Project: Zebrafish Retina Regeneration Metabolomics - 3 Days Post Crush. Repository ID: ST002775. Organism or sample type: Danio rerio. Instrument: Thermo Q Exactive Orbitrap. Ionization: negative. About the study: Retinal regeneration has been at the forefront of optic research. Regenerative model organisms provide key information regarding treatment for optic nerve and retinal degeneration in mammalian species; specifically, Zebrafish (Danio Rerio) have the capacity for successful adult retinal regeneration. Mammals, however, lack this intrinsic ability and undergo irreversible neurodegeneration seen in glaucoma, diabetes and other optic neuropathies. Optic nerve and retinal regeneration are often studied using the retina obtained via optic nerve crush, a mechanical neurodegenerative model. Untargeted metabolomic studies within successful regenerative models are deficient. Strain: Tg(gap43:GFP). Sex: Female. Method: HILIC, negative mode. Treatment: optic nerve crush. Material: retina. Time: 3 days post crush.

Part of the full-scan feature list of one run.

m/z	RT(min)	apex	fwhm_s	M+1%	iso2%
119.034	10.41	4.2e6	8	-	-
101.060	10.43	1.2e6	13	-	-
101.060	10.53	1.2e6	5	-	-
107.024	10.53	3.1e5	57	-	-
242.080	10.55	9.5e5	94	-	-
141.016	10.57	1.7e7	16	4	-
101.060	10.60	1.2e6	12	-	-
168.043	10.64	4.6e5	84	-	-
101.023	10.65	2.7e5	8	-	-
119.034	10.67	4.3e6	9	-	-
155.001	10.67	3.7e6	16	-	-
97.040	10.67	5.0e5	249	-	-
136.107	10.67	3.7e5	7	-	-
155.001	10.76	3.7e6	4	-	-
136.107	10.78	3.4e5	6	-	-
101.023	10.81	2.7e5	7	-	-
155.001	10.83	3.7e6	8	-	-
141.016	10.86	1.7e7	8	-	-
136.107	10.88	3.0e5	5	-	-
104.024	10.90	2.6e5	26	-	-
119.034	10.92	4.3e6	10	-	-
146.965	10.92	1.6e6	57	-	-
109.040	10.92	3.6e5	317	-	-
91.029	10.92	3.5e5	255	-	-
121.040	10.92	3.1e5	276	-	-
107.024	10.92	3.1e5	25	-	-
141.016	10.95	1.6e7	6	-	-
101.023	10.95	2.9e5	6	-	-
136.107	10.97	3.0e5	6	-	-
119.034	11.04	4.3e6	9	-	-
155.001	11.04	4.1e6	6	-	-
136.107	11.04	3.2e5	9	-	-
101.023	11.04	2.8e5	16	-	-
97.040	11.07	5.0e5	32	-	-
141.016	11.11	1.4e7	6	-	-
116.928	11.12	1.9e7	46	-	-
155.001	11.18	4.6e6	7	-	-
529.464	11.18	4.1e5	8	36	9
101.060	11.21	1.4e6	28	-	-
141.016	11.23	1.2e7	27	-	-
143.107	11.28	1.7e6	113	-	-
101.023	11.28	2.7e5	16	-	-
158.938	11.32	3.6e6	19	-	-
117.928	11.32	3.2e6	30	-	-
289.897	11.32	2.8e5	333	-	-
116.928	11.33	3.1e7	14	-	-
155.001	11.33	5.6e6	9	-	-
273.884	11.35	3.5e5	34	9	-
116.928	11.40	4.4e7	10	-	-
116.928	11.44	3.7e7	3	-	-
194.906	11.44	7.2e6	36	-	-
195.906	11.44	1.1e6	36	11	3
350.861	11.44	4.3e5	30	-	-
192.911	11.44	4.0e5	36	-	-
158.938	11.47	6.7e6	8	-	-
155.001	11.49	6.6e6	9	-	-
117.928	11.49	5.8e6	14	-	-
208.934	11.49	1.2e6	14	-	-
134.894	11.49	3.1e5	12	-	-
116.928	11.53	4.9e7	4	-	-
119.034	11.53	3.7e6	6	-	-
290.894	11.53	3.1e5	47	-	-
158.938	11.54	8.3e6	4	-	-
370.870	11.54	8.8e5	36	-	-
129.091	11.54	4.2e5	64	10	-
374.895	11.54	3.1e5	66	-	-
116.927	11.58	6.1e7	10	-	-
101.060	11.58	1.8e6	22	-	-
134.894	11.58	6.9e5	9	-	-
114.933	11.63	3.0e6	4	-	-
143.107	11.63	2.0e6	22	-	-
292.892	11.63	2.0e6	47	-	-
311.902	11.63	9.4e5	48	-	-
434.862	11.63	4.8e5	40	-	-
117.928	11.65	8.2e6	17	-	-
155.001	11.65	7.6e6	5	-	-
310.903	11.65	4.8e6	47	-	-
392.906	11.65	2.7e5	58	-	-
294.889	11.65	2.6e5	46	-	-
312.899	11.67	5.9e5	47	21	-
158.938	11.68	2.0e7	5	-	-
293.892	11.68	4.1e5	46	-	-
129.091	11.72	4.3e5	27	-	-
116.927	11.75	7.2e7	17	0	3
134.894	11.75	5.1e5	19	-	-
233.924	11.77	8.3e5	66	12	-
256.962	11.77	4.2e5	46	-	-
158.938	11.79	3.5e7	6	-	-
155.001	11.79	1.1e7	6	-	-
232.925	11.79	5.9e6	64	-	-
292.947	11.79	1.4e6	54	-	-
234.922	11.79	5.8e5	60	-	-
314.928	11.79	5.1e5	70	-	-
114.933	11.81	3.6e6	13	-	-
133.076	11.82	3.3e5	9	11	-
143.107	11.88	1.6e6	4	-	-
116.927	11.89	7.3e7	9	-	-
155.001	11.89	1.1e7	4	-	-
117.928	11.89	8.3e6	13	-	-
114.933	11.89	3.7e6	9	-	-
156.001	11.89	5.8e5	40	-	-
101.023	11.89	2.7e5	25	-	-
155.001	11.96	1.1e7	9	-	-
143.107	11.96	1.7e6	8	-	-
159.939	11.98	5.5e6	19	-	-
118.926	11.98	2.1e6	9	-	-
99.925	11.98	7.8e5	28	-	-
206.942	11.98	5.7e5	25	-	-
254.961	12.00	2.7e5	91	-	-
117.928	12.01	7.8e6	5	-	-
379.253	12.01	2.6e5	79	-	-
132.923	12.05	3.6e5	27	-	-
116.928	12.08	7.5e7	15	0	3
158.938	12.08	5.3e7	24	-	-
159.939	12.08	5.9e6	12	-	-
114.933	12.08	3.8e6	9	-	-
156.944	12.08	2.7e6	32	-	-
194.906	12.08	1.1e6	42	-	-
117.928	12.10	8.5e6	14	-	-
101.023	12.12	2.8e5	18	-	-
84.008	12.15	8.1e5	17	-	-
155.001	12.19	9.6e6	10	-	-
101.060	12.19	1.4e6	16	-	-
116.928	12.21	6.8e7	6	-	-
134.894	12.21	5.3e5	16	-	-
84.008	12.29	1.2e6	8	-	-
117.928	12.31	8.0e6	6	-	-
141.016	12.31	6.7e6	6	-	-
156.944	12.31	2.8e6	5	-	-
216.854	12.31	2.3e6	128	-	-
99.925	12.31	8.4e5	21	-	-
132.923	12.31	4.0e5	10	-	-
143.107	12.33	1.8e6	126	-	-
134.017	12.33	2.9e5	40	-	-
116.928	12.35	6.6e7	9	0	3
117.928	12.38	7.4e6	7	-	-
134.894	12.38	5.9e5	8	-	-
116.928	12.45	6.1e7	7	-	-
101.060	12.45	1.4e6	44	-	-
134.894	12.45	6.4e5	6	-	-
117.928	12.47	7.1e6	4	-	-
183.934	12.47	8.9e5	22	4	-
191.107	12.47	2.7e5	109	-	-
159.939	12.50	5.8e6	4	-	-
116.928	12.52	6.4e7	14	-	-
155.001	12.52	8.6e6	8	-	-
117.928	12.52	7.2e6	14	-	-
101.023	12.52	3.1e5	102	-	-
158.938	12.54	5.1e7	7	-	-
156.944	12.54	2.7e6	14	-	-
118.926	12.54	1.9e6	41	-	-
84.008	12.54	1.7e6	15	-	-
183.934	12.54	1.0e6	7	-	-
132.923	12.54	4.6e5	14	-	-
99.925	12.56	7.7e5	7	-	-
155.001	12.61	8.5e6	8	-	-
156.944	12.61	2.6e6	5	-	-
182.988	12.63	3.2e6	96	-	-
132.923	12.63	4.7e5	12	-	-
117.928	12.73	6.8e6	5	-	-
116.927	12.75	6.0e7	12	-	-
158.942	12.75	2.8e5	32	-	-
132.923	12.80	4.6e5	4	-	-
116.927	12.82	6.3e7	12	-	-
158.938	12.82	5.3e7	18	-	-
155.001	12.82	8.2e6	12	-	-
141.016	12.82	6.1e6	22	-	-
156.944	12.82	2.6e6	23	-	-
183.934	12.82	9.9e5	13	5	-
99.925	12.82	7.5e5	7	-	-
159.939	12.83	5.7e6	50	-	-
114.933	12.83	3.1e6	27	-	-
155.001	12.94	7.7e6	16	-	-
141.016	12.94	5.5e6	24	-	-
132.923	12.96	5.1e5	24	-	-
99.925	13.03	7.4e5	9	-	-
116.928	13.04	5.7e7	8	-	-
158.938	13.04	4.9e7	12	-	-
183.934	13.04	1.0e6	35	-	-
119.034	13.13	3.3e6	8	-	-
114.933	13.13	2.9e6	97	-	-
99.925	13.13	7.0e5	5	-	-
130.956	13.13	5.3e5	31	-	-
133.076	13.13	3.6e5	90	-	-
158.942	13.13	2.6e5	34	-	-
116.928	13.20	5.6e7	9	-	-
155.001	13.20	7.4e6	9	-	-
117.928	13.20	6.2e6	5	-	-
133.013	13.20	5.8e6	4	-	-
136.891	13.22	5.9e5	15	-	-
130.956	13.24	6.0e5	15	-	-
117.928	13.27	6.5e6	12	-	-
132.923	13.27	4.6e5	4	-	-
116.928	13.32	5.6e7	5	0	-
132.923	13.32	4.7e5	9	-	-
116.928	13.43	5.5e7	9	0	-
99.925	13.43	7.6e5	18	-	-
183.934	13.46	9.6e5	5	4	-
116.928	13.48	5.2e7	4	-	-
141.016	13.50	5.1e6	8	-	-
